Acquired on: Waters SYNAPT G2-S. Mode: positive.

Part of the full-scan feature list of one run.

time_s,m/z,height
728,230.1438,5.5e2
728,149.0822,5.1e2
728,133.0765,3.5e2
728,842.6627,3.2e2
728,187.0952,2.9e2
728,226.1592,2.9e2
728,757.5446,2.2e2
733,365.1348,7.9e2
733,716.5173,5.2e2
733,152.1187,4.9e2
733,741.5236,4.2e2
733,157.0836,4.1e2
733,810.4915,4.0e2
733,703.4885,3.9e2
733,179.1206,3.1e2
733,847.7582,2.8e2
733,166.1337,2.6e2
736,125.0827,2.0e3
736,696.5750,1.7e3
736,762.5022,1.3e3
736,136.0221,5.6e2
736,826.6074,5.4e2
736,236.1666,5.4e2
736,783.5760,4.6e2
736,802.5914,4.1e2
736,301.1421,3.9e2
736,125.0713,3.9e2
736,838.5112,3.5e2
736,826.6292,3.4e2
736,837.5085,3.3e2
736,793.4932,3.3e2
736,151.1223,2.9e2
736,149.1079,2.9e2
736,167.1176,2.7e2
736,788.5500,2.7e2
736,731.5152,2.5e2
736,218.1063,2.0e2
741,840.5555,1.3e3
741,800.5821,1.0e3
741,789.5199,7.0e2
